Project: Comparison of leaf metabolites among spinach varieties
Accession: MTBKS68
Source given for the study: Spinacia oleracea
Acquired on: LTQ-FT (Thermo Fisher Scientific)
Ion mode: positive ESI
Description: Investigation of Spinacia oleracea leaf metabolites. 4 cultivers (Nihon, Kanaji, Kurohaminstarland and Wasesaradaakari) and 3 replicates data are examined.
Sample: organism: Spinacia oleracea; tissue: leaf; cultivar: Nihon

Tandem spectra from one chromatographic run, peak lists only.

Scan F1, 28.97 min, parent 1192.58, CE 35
strong (>30%): 984.19 1030.62
medium (5-30%): 568.90 972.92 982.29

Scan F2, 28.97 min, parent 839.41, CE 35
strong (>30%): 415.17 553.53 708.44
medium (5-30%): 285.43 413.37 579.42 601.30 640.79 663.17 695.16 703.25 765.41 766.05 774.48 791.25 808.26 811.57 817.49
weak (<5%): 428.25 526.38 716.20 816.31

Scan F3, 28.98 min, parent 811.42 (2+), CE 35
strong (>30%): 680.19 736.70 737.44 788.45
medium (5-30%): 666.24 680.92 722.77 723.45 728.13 793.65 1065.52 1066.49 1164.65 1165.58 1166.61 1221.63 1222.58

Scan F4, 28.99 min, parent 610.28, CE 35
strong (>30%): 397.22 398.24 448.23 449.25 578.23
medium (5-30%): 195.12 236.16 237.26 365.23 366.20 368.23 369.25 436.12 437.11 577.40
weak (<5%): 196.21 592.26

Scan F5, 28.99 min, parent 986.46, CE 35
strong (>30%): 407.32 425.23 435.23 453.22 743.04 761.19
medium (5-30%): 327.37 459.32 662.77 666.86 685.23 713.12 810.53 827.70 865.20 958.51
weak (<5%): 333.17

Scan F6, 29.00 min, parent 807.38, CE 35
strong (>30%): 412.25 529.51 613.09 627.55 645.04 645.82 677.62 743.33 761.33 775.31 789.35
medium (5-30%): 381.30 388.99 425.17 453.09 456.19 462.57 610.88 626.34 633.23 669.47 685.45 695.25 704.93 709.24 717.04 731.27 762.89

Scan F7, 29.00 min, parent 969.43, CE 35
strong (>30%): 585.39 701.47 858.83
medium (5-30%): 379.99 918.90 929.36 943.37

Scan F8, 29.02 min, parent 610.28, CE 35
strong (>30%): 397.20 398.22 448.17 449.17 578.30
medium (5-30%): 195.12 236.17 365.20 366.14 368.23 369.27 435.30 436.20 437.14 577.35
weak (<5%): 196.22 592.25 593.32

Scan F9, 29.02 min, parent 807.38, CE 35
strong (>30%): 435.36 437.23 467.07 631.38 743.18 746.63 761.55 775.09 789.31 791.47
medium (5-30%): 346.98 377.31 585.64 610.98 613.44 629.28 664.98 675.10 719.55 786.05 788.34

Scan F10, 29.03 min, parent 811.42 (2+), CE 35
strong (>30%): 680.49 736.91
medium (5-30%): 666.19 679.88 722.75 788.45 793.60 1066.52 1164.62 1165.47 1222.57
weak (<5%): 666.97 728.03 737.93 1166.62 1221.43

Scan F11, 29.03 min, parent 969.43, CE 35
strong (>30%): 561.23 577.44 950.78
medium (5-30%): 645.21

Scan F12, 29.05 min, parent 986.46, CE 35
strong (>30%): 407.15 425.33 453.21 974.38
medium (5-30%): 318.81 374.73 379.44 389.29 409.68 435.12 437.16 471.39 703.55 731.22 743.40 760.97 776.38 824.36 850.64
weak (<5%): 377.17 427.50 875.45

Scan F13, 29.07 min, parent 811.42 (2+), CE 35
strong (>30%): 680.18 736.83
medium (5-30%): 666.34 680.95 723.06 737.54 788.54 793.97 1066.42 1164.72 1165.55 1166.53 1222.56

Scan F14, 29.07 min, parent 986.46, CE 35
strong (>30%): 407.45 425.29 453.18 743.34 771.58
medium (5-30%): 357.23 435.39 649.02 667.50 685.30 713.25 731.34 742.46 824.09 910.14 950.40

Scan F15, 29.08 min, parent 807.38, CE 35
strong (>30%): 335.01 347.24 373.52 391.01 565.35 626.85 695.04 789.47
medium (5-30%): 318.57 435.48 437.70 525.03 539.08 549.50 631.32 761.38 763.22 771.24 775.28 779.40
weak (<5%): 645.52

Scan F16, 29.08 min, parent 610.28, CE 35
strong (>30%): 397.22 398.19 448.20 449.20 578.22
medium (5-30%): 195.10 196.11 236.14 365.18 366.22 368.27 369.30 436.18 437.18 577.30 592.34
weak (<5%): 237.25 435.18

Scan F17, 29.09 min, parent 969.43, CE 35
strong (>30%): 424.07 932.80 952.40
medium (5-30%): 404.57 645.21 659.38 751.53 924.30

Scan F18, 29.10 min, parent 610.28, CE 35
strong (>30%): 397.19 398.18 448.19 449.20 578.24
medium (5-30%): 195.10 196.11 236.16 365.22 366.19 369.19 436.17 437.22 577.43 592.14 593.12
weak (<5%): 368.22

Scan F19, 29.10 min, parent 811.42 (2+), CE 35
strong (>30%): 680.22 736.90
medium (5-30%): 666.13 680.98 722.86 788.44 793.63 1065.67 1066.45 1164.47 1165.52 1222.57
weak (<5%): 1166.58 1221.65

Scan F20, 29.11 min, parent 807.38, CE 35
strong (>30%): 453.34 606.96 631.27 641.17 657.55 775.18 789.37
medium (5-30%): 377.86 399.72 401.60 403.18 437.26 468.95 471.10 517.93 585.32 644.45 656.32 658.94 702.20 731.38 743.07 747.45 760.90 775.96 790.39

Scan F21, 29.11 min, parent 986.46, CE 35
strong (>30%): 407.53 424.81 435.26 452.25 453.38 470.97 488.22 743.59 788.81
medium (5-30%): 326.75 389.37 395.32 417.04 514.97 711.14 725.36 730.77 844.66 968.29

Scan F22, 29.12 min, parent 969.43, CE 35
strong (>30%): 477.32 788.79 810.97 822.42 921.27
medium (5-30%): 719.39 834.83

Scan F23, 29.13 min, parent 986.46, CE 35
strong (>30%): 407.43 453.10 677.20
medium (5-30%): 435.33 515.31 527.12 641.54 743.29 760.54 915.32 933.37 968.37
weak (<5%): 807.39

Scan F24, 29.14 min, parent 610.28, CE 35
strong (>30%): 397.22 398.23 448.21 449.20 578.25
medium (5-30%): 195.11 196.21 236.08 365.17 366.16 368.22 369.30 436.25 437.24 577.23
weak (<5%): 593.15

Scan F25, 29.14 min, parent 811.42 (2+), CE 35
strong (>30%): 680.24 736.92
medium (5-30%): 666.25 680.91 722.73 728.00 788.25 788.97 793.65 995.45 1066.44 1164.65 1165.56 1222.58
weak (<5%): 737.89 1166.49

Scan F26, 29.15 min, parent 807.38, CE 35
strong (>30%): 391.10 613.28 645.30 722.45 789.21
medium (5-30%): 243.31 266.26 392.46 396.10 427.07 469.28 489.40 497.22 577.11 596.02 617.48 626.19 631.24 654.47 663.38 673.58 743.36 754.96 755.74 779.28 787.90 790.45 791.26

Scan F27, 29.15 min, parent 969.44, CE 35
strong (>30%): 683.79 905.28 927.99
medium (5-30%): 759.08 807.76 871.43
weak (<5%): 661.16

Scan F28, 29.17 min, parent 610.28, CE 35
strong (>30%): 397.21 398.24 448.21 449.29 578.26
medium (5-30%): 195.16 196.18 236.17 365.21 366.21 368.22 369.34 436.16 437.22 577.27
weak (<5%): 592.27

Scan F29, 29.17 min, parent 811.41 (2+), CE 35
strong (>30%): 680.23 736.80
medium (5-30%): 666.14 666.87 680.97 723.03 728.39 737.42 788.40 793.22 793.84 1066.44 1164.47 1165.48 1166.56 1222.52
weak (<5%): 1065.40

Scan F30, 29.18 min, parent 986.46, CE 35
strong (>30%): 425.42 435.31 453.31 771.60
medium (5-30%): 287.15 381.28 389.58 407.56 443.30 469.21 535.38 583.56 641.00 743.27 830.21 959.34

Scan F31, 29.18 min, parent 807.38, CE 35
strong (>30%): 253.32 318.33 435.28 485.04 531.30 565.66 579.99 591.56 602.42 607.49 627.60 631.37 651.23 685.38 691.15 692.43 743.38 749.28 760.80 770.83 771.58 789.18
medium (5-30%): 644.79 645.42 649.50 711.69

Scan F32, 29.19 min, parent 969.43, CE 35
strong (>30%): 625.00 876.78 912.45 928.58
medium (5-30%): 324.59 720.96 882.94 956.67
weak (<5%): 645.03

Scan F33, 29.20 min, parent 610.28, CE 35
strong (>30%): 397.25 398.23 448.21 449.25 578.28
medium (5-30%): 195.08 236.24 365.27 366.26 368.27 369.19 437.21 577.58
weak (<5%): 435.21 436.20 592.24 593.17

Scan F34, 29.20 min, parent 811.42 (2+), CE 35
strong (>30%): 680.16 736.75
medium (5-30%): 666.36 680.88 722.84 737.43 788.66 793.62 1066.54 1164.60 1165.58 1166.51 1222.53
weak (<5%): 723.62 788.02

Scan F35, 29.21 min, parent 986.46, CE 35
strong (>30%): 435.35 789.18 956.40
medium (5-30%): 279.41 407.34 425.42 639.54 667.51 677.38 699.30 743.22 752.96 823.85 839.98 968.55
weak (<5%): 453.48

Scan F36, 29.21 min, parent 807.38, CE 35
strong (>30%): 613.30 620.12 672.00 685.25 771.59 780.31 781.90 789.01
medium (5-30%): 237.23 337.19 368.99 437.04 521.54 539.18 595.63 607.91 610.11 645.29 657.17 659.24 701.23 713.38 730.63 735.47 741.39 761.23 774.21 775.04

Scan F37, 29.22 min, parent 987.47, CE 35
strong (>30%): 745.66 896.97
medium (5-30%): 382.26 425.54 744.31 776.74 955.58 969.50

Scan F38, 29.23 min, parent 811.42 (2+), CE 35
strong (>30%): 680.33 736.76
medium (5-30%): 666.20 723.04 737.43 788.31 788.94 793.55 1066.56 1164.46 1165.48 1166.46 1221.79 1222.58
weak (<5%): 728.11 995.56 1065.40

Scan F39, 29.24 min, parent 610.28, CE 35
strong (>30%): 397.24 398.22 448.20 449.29 578.26
medium (5-30%): 195.15 236.27 237.13 365.22 366.29 368.27 369.27 436.19 437.21 577.24
weak (<5%): 196.22

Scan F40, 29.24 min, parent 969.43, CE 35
strong (>30%): 645.47 823.56 906.43
medium (5-30%): 661.42 734.37

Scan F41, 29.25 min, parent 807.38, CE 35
strong (>30%): 595.24 645.27 665.50 757.27 775.21 791.73
medium (5-30%): 350.33 371.39 391.89 407.20 435.36 436.98 442.53 492.36 521.29 554.86 603.92 615.06 624.16 627.24 629.01 630.90 705.56 715.06 720.98 735.36 752.68 789.68

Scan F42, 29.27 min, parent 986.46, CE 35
strong (>30%): 435.11 453.18 901.48
medium (5-30%): 389.10 425.14 471.53 628.06 640.54 761.08 829.55 842.56 906.65 968.97

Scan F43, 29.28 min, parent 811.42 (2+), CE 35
strong (>30%): 680.19 736.93
medium (5-30%): 666.22 680.89 722.80 788.41 793.72 1066.53 1164.54 1165.51
weak (<5%): 667.13 723.54 1166.43 1222.55

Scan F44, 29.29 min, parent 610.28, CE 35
strong (>30%): 397.20 398.20 448.24 449.27 578.21
medium (5-30%): 195.09 236.16 365.26 366.33 368.17 369.14 436.32 437.18
weak (<5%): 196.08 577.15 592.20

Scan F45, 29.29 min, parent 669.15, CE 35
strong (>30%): 347.09
medium (5-30%): 269.13 322.98

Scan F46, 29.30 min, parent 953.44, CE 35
strong (>30%): 749.08 885.68 910.81
medium (5-30%): 289.35 296.30 776.80 900.94

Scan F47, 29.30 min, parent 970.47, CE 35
strong (>30%): 936.43
medium (5-30%): 646.38 733.14 905.37 910.48 917.55

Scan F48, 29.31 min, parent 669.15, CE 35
strong (>30%): 347.11
medium (5-30%): 323.03

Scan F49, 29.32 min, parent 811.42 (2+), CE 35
strong (>30%): 680.19 737.09
medium (5-30%): 666.24 680.88 722.73 723.47 736.37 788.34 793.58 1066.38 1164.42 1165.47 1222.60
weak (<5%): 789.05 1166.52

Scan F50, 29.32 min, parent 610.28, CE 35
strong (>30%): 397.24 398.35 448.22 449.25 578.24
medium (5-30%): 195.13 196.18 236.18 365.29 366.22 368.19 369.29 436.19 437.13
weak (<5%): 593.16

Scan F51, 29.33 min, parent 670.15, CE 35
strong (>30%): 347.08 348.09
medium (5-30%): 323.07 324.12 332.10
weak (<5%): 269.00 270.07
